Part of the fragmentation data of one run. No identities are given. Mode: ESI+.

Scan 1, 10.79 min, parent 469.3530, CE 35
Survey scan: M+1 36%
strong (>30%): 340.2334 451.1132
medium (5-30%): 302.1780 338.2525 357.0859 358.1852 375.1413 425.0385 436.7410 450.4064 452.0964 456.9699
weak (<5%): 210.0623 232.8376 276.9986 307.2062 371.0722 433.4521

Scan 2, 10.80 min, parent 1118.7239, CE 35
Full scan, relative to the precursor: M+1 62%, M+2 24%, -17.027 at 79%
strong (>30%): 668.6119

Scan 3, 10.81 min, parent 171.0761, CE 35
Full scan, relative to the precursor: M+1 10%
strong (>30%): 89.1028 153.0545
medium (5-30%): 139.1196 154.0363
weak (<5%): 111.0902 130.0822 143.1214

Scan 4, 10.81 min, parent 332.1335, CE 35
strong (>30%): 314.1279
medium (5-30%): 152.1572 170.1956
weak (<5%): 136.0923

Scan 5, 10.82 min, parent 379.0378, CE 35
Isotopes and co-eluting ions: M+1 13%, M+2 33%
strong (>30%): 309.9874 310.9841

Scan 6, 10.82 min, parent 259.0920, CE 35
strong (>30%): 130.1027
weak (<5%): 84.0871

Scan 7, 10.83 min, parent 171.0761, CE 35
strong (>30%): 72.0773 153.0820
medium (5-30%): 125.1093 130.1622 135.1462 139.0637 143.1636 154.0380
weak (<5%): 99.1011 127.0752 141.1883 147.9499

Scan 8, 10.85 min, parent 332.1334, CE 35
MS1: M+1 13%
strong (>30%): 314.1412
medium (5-30%): 170.1696
weak (<5%): 136.1282

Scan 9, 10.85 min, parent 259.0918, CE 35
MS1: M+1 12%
strong (>30%): 130.0706
weak (<5%): 84.1968

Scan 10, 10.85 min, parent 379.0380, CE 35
strong (>30%): 309.9724 310.9397

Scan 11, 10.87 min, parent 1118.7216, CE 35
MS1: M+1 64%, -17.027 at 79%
strong (>30%): 1075.4249

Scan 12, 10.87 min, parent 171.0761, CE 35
strong (>30%): 138.9636 153.1044
medium (5-30%): 130.1053 135.1609 154.0696
weak (<5%): 97.0780 109.0573 125.0979 127.0931 129.0544 143.1167 150.1386

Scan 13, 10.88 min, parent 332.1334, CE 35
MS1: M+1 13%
strong (>30%): 314.1053
medium (5-30%): 152.1334 170.0829
weak (<5%): 136.1615

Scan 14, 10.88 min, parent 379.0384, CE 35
strong (>30%): 309.9596 310.9641

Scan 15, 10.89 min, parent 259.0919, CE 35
strong (>30%): 130.0969
weak (<5%): 84.0367 185.0771

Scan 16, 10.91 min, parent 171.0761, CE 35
strong (>30%): 89.1156 153.0590
medium (5-30%): 72.0746 125.1683 139.1720 143.0649
weak (<5%): 85.1219 111.0936 126.1497 129.1711 130.0799 154.1372 158.8957

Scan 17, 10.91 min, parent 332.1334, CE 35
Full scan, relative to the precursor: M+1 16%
strong (>30%): 314.1229
medium (5-30%): 152.1867 170.1088
weak (<5%): 108.1305

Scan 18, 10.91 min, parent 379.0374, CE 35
strong (>30%): 309.9546 310.9672

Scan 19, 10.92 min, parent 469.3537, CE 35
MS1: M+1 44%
strong (>30%): 450.9718
medium (5-30%): 247.2256 282.0616 295.1502 321.1708 340.1234 357.2141 358.7317 370.9377 371.8434 377.2011 408.7597 410.0311 422.4305 423.3958 427.9381 433.4057 442.0508

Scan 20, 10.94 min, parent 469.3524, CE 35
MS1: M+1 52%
strong (>30%): 451.1342
medium (5-30%): 200.2509 242.0455 255.2524 277.9469 319.9762 327.0283 340.0496 357.3665 359.1771 377.1579 378.3038 380.3429 394.1554 423.0259 425.0688 432.9329 452.4324

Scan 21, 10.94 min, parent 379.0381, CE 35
strong (>30%): 309.9987 310.9915

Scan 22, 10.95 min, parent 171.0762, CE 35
strong (>30%): 153.1031
medium (5-30%): 125.1603 130.0028 139.0944 154.1654
weak (<5%): 115.1234 129.1409 141.1769 143.1271 150.0687 158.9500

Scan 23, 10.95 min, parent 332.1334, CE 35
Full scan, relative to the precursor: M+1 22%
strong (>30%): 314.1368
medium (5-30%): 170.0887
weak (<5%): 108.1204 136.1391

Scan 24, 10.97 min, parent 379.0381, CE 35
strong (>30%): 310.0200 310.9986

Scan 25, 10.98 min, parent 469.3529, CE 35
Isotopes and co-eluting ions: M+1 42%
strong (>30%): 295.0632 319.7466 338.8695 339.7989 377.0528 450.9889 451.9553
medium (5-30%): 199.1370 263.1756 283.2927 295.8758 322.1268 359.0675 370.8500 394.3387 410.2029 423.7917 424.9185

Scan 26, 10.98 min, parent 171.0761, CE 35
strong (>30%): 89.1176 153.1064
medium (5-30%): 72.0810 130.1178 139.1226 143.1650
weak (<5%): 125.1499 127.0458 129.1302 135.1724 150.1949 154.1744 157.1882 159.0805

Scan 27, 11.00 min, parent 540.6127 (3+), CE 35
strong (>30%): 196.1432 408.2155 490.1663 523.3120 626.2669 736.5369 737.4588
medium (5-30%): 310.0322 338.9867 341.3695 348.2061 411.3267 505.0203 509.9927 512.2384 680.2629 936.5366

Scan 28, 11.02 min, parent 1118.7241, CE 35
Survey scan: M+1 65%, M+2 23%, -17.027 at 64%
strong (>30%): 762.9005

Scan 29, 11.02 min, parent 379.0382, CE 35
strong (>30%): 310.0374 310.9783

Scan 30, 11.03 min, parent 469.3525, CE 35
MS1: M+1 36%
strong (>30%): 393.9199 451.0118
medium (5-30%): 234.8456 284.2038 331.7540 337.1976 340.0689 350.9255 376.2127 377.1934 396.3028 422.9192 424.1519 425.1457 428.1879 433.0182 454.8370

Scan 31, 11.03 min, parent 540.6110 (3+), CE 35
strong (>30%): 736.6234
medium (5-30%): 426.1770 491.4878 497.8434 510.1136 519.3440 525.9944 680.1503 825.5478
weak (<5%): 308.3274 340.3102 438.0399 453.8112 472.8429 496.0042 739.2516 979.4367 1136.1759

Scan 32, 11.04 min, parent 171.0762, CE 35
strong (>30%): 89.1154 153.1230
medium (5-30%): 72.1009 135.1067 139.0401 149.9941
weak (<5%): 101.1123 115.1338 125.0539 130.1408 154.0801

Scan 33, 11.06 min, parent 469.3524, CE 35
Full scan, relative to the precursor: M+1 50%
strong (>30%): 402.8454 428.0362 440.1270 451.0348
medium (5-30%): 166.1734 211.0839 295.0854 322.1030 336.9599 340.0003 353.1175 356.9558 372.0323 377.1543 381.1531 409.7044 422.8949
weak (<5%): 352.1431

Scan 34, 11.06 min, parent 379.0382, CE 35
strong (>30%): 311.0037
medium (5-30%): 310.0110

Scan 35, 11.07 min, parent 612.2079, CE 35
strong (>30%): 397.2945 398.2578 399.2587 449.2626 450.2613 579.2595
medium (5-30%): 195.1823 196.1947 366.2380 367.3163 369.2848 370.2255 400.3222 437.0665 438.2493 448.2732 451.2306 580.3869

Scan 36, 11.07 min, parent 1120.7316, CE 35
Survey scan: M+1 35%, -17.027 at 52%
strong (>30%): 800.0184 879.4982 990.0437 1010.7961 1093.8683
medium (5-30%): 433.3185 604.7556 738.7885 755.3372 765.8884 878.0063 889.9277 890.5734 912.4865 932.8182 982.5717
weak (<5%): 1077.3895

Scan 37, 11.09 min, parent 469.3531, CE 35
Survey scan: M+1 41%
strong (>30%): 284.2162 317.0333 335.1089 407.4603 419.3877 422.9252 423.7189 450.9932 453.3900 460.3156
medium (5-30%): 238.8965 273.7966 322.1053 371.4530 381.3200 392.1340 409.0857 452.2115

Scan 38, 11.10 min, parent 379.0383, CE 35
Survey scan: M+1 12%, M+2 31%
strong (>30%): 309.9955 310.9973

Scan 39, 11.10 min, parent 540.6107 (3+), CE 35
strong (>30%): 476.3663 481.9360 482.9164 504.4475 736.5369
medium (5-30%): 367.0453 379.7595 400.9943 407.0331 439.0891 450.0925 496.1507 497.6376 498.9359 522.0152 566.3699 697.4597 1221.5551

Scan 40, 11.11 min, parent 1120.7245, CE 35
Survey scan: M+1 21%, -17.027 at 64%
strong (>30%): 877.6954 889.9352 908.8422 990.1006
medium (5-30%): 454.0821 738.2019 764.7499 765.6746 835.8193 879.3839 964.5989 989.1187 1008.7109 1010.2085 1035.6428 1062.7900 1093.6396
weak (<5%): 767.2740

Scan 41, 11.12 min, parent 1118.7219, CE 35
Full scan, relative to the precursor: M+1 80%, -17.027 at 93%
strong (>30%): 816.4188 1031.5007 1086.5808

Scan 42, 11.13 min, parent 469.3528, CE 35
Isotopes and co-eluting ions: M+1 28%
strong (>30%): 337.2505 438.0781 451.0410
medium (5-30%): 258.1270 287.8378 294.1436 307.2762 340.2654 353.0607 370.9507 408.9073 425.2484 427.0800 432.8428 441.7493 454.8430
weak (<5%): 379.1346 390.1018

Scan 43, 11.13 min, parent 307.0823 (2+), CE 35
strong (>30%): 130.1647 242.7231 269.7176 275.7158 298.5478 355.0592 484.0759
medium (5-30%): 299.2275 356.1496 381.0691 409.0916 484.9950 538.2029
weak (<5%): 131.1829 179.1779 244.0485 289.2248 539.3190

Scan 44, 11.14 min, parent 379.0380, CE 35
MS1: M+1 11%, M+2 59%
strong (>30%): 309.9670 310.9759

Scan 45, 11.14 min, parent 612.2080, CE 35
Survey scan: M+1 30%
strong (>30%): 397.2701 398.2350 399.2664 449.1791 450.1887 579.2292
medium (5-30%): 195.1242 196.0938 236.1397 366.2002 367.2699 370.2991 400.2955 436.2484 437.1757 438.2316 448.1976 451.1942

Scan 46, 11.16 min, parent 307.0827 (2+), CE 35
strong (>30%): 130.1718 242.6597 269.7667 275.6737 298.5376 355.0268 484.1192
medium (5-30%): 299.2222 356.0403 409.1195 485.1204 538.1802
weak (<5%): 131.0256 288.4381 290.0273 381.1126 466.0553 538.9850

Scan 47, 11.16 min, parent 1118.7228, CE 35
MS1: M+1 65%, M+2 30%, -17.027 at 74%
strong (>30%): 1086.0488

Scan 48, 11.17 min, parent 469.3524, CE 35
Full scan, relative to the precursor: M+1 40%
strong (>30%): 321.8111 340.7381 379.1109 410.0359 412.3249 419.1149 422.9276
medium (5-30%): 181.0605 182.0650 274.0971 284.7914 327.0251 335.1224 365.1600 388.6883 391.1793 441.1898 450.8369

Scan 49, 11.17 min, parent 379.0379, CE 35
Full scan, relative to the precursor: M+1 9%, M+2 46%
strong (>30%): 310.0091 310.9446

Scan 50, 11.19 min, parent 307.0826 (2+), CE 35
strong (>30%): 130.1060 242.7534 269.5706 275.6510 298.5734 355.1593 484.0567
medium (5-30%): 299.2275 356.1307 380.9906 409.0675 485.1124 538.2419
weak (<5%): 131.1796 231.0511 260.7950 270.1899 466.1815

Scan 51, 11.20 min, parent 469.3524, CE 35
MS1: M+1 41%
strong (>30%): 274.2175 318.9689 371.0797 424.1275 451.2611
medium (5-30%): 225.1728 271.1256 307.2135 351.2028 388.6714 409.2742 422.9075 424.9340 433.1266 448.9019 452.7759

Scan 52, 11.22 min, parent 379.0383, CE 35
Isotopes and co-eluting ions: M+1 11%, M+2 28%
strong (>30%): 309.9954 310.9780

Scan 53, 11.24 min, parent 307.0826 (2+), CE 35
strong (>30%): 130.0613 242.7386 269.6445 275.7132 298.5755 355.0869 484.0521
medium (5-30%): 299.2559 356.1732 381.0541 409.1700 485.0996 538.0526
weak (<5%): 131.1161 231.2263 260.5988 261.3068 289.3214

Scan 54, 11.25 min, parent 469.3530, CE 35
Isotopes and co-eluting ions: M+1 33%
strong (>30%): 217.0251 337.9960 340.3526 348.0288 367.9716 380.8893 441.1916 451.0141
medium (5-30%): 333.1899 363.0269 363.9956 371.1546 376.3825 394.2333 453.4159

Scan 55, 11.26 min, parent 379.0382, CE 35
strong (>30%): 309.9673 310.9565

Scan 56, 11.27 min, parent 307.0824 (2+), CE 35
strong (>30%): 130.1199 242.6782 269.6479 275.6924 298.5692 355.0530 484.1174
medium (5-30%): 299.2198 356.1812 381.0648 409.1770 485.1751 538.2003
weak (<5%): 131.0923 162.0139 246.8395 278.6509 466.1007

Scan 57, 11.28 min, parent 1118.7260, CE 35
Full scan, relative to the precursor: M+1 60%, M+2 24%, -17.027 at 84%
strong (>30%): 877.4545

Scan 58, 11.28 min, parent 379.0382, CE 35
strong (>30%): 310.9709
medium (5-30%): 309.9880

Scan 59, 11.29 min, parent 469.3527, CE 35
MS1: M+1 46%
strong (>30%): 257.3185 329.4083 330.9702 339.9682 340.7706 356.9178 380.0791 397.9438 411.2103 424.1657 425.0387 426.2421 451.9035
medium (5-30%): 269.2335 332.7963 361.2293 371.2392 409.1037

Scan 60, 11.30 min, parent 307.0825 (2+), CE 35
strong (>30%): 130.0617 269.6160 275.6627 298.5547 355.0866 484.0351
medium (5-30%): 242.5759 243.2028 299.2046 356.1213 381.0434 409.0907 485.2418 538.0874
weak (<5%): 131.1304 231.1239 270.2278 539.0274

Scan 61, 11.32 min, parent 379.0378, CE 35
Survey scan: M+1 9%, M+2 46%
strong (>30%): 309.9859 311.0446

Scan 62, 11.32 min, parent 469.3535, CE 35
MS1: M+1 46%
strong (>30%): 268.2099 278.0746 324.2642 353.0168 437.0922 451.0526 452.2699
medium (5-30%): 297.8566 301.0244 350.0105 413.4217 445.7570

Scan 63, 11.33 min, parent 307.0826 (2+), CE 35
strong (>30%): 130.1142 269.5739 275.6633 298.5243 355.0668 484.0556
medium (5-30%): 242.6977 299.2176 356.1140 381.0495 409.1669 485.0683 538.2019
weak (<5%): 131.1478 179.1888 260.6541 270.2030 466.0883

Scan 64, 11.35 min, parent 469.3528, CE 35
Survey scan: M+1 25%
strong (>30%): 201.9601 372.3864 376.8883 433.0242 450.8737 452.0816
medium (5-30%): 153.0750 242.9762 244.9986 323.9321 325.0810 337.1337 339.1827 362.3582 380.3152 410.2275 417.8957 442.8795

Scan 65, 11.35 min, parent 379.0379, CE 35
strong (>30%): 310.1476 311.0312

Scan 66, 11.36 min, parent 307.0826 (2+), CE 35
strong (>30%): 130.0879 275.6975 298.6559 355.0766 484.0416
medium (5-30%): 242.5528 243.2126 269.5648 356.1740 381.0834 409.1509 485.0387 538.1155
weak (<5%): 131.1638 231.0643 260.5294 270.2169 466.1056

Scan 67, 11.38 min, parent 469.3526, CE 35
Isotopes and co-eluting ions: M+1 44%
strong (>30%): 423.0250 451.0523
medium (5-30%): 202.2449 251.1794 324.9929 340.0245 352.8483 372.1736 376.3075 378.7867 426.4618 427.8649 433.0160
weak (<5%): 277.9820 309.3110 362.8464 391.1869 440.8493

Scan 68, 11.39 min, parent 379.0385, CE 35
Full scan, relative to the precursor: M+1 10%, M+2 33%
strong (>30%): 309.9930 311.0209

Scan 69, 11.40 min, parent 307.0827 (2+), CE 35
strong (>30%): 130.1256 242.7983 269.5858 275.5870 298.5139 355.0608 484.1021
medium (5-30%): 276.1909 299.2147 356.1241 381.1170 409.0625 485.1974 538.0840
weak (<5%): 131.0611 270.1915 466.1012 539.1077

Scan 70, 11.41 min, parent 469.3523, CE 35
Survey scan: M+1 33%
strong (>30%): 387.8477 423.3196 451.0607
medium (5-30%): 235.2573 257.1656 270.0457 338.3457 340.2659 359.1658 391.9989 410.1973 424.2743 428.2007 452.2006 461.3438

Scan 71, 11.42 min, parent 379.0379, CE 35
strong (>30%): 310.9594
medium (5-30%): 309.9706

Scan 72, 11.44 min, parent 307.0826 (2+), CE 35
strong (>30%): 130.0995 242.6760 269.7040 275.5833 298.5270 355.0614 484.0705
medium (5-30%): 276.1900 299.1301 356.1054 381.0109 409.1789 485.2232 538.2153
weak (<5%): 179.1630 231.1165 243.7842 278.8864

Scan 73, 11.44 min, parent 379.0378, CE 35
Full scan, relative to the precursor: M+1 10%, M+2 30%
strong (>30%): 309.9612 310.9608

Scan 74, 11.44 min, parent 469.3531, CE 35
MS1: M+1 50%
strong (>30%): 378.7054 451.1191
medium (5-30%): 201.9742 235.0739 241.1573 251.2457 261.0294 289.2358 291.2449 340.1867 346.1874 387.1960 397.1297 415.3172 423.0717 428.2397 437.2415 448.9601

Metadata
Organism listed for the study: Brassica oleracea var. capitata
MS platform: LTQ-FT (Thermo Fisher Scientific)
Sample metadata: tissue: leaf; cultivar: Kinkei201gou; organism: Brassica oleracea var. capitata
Data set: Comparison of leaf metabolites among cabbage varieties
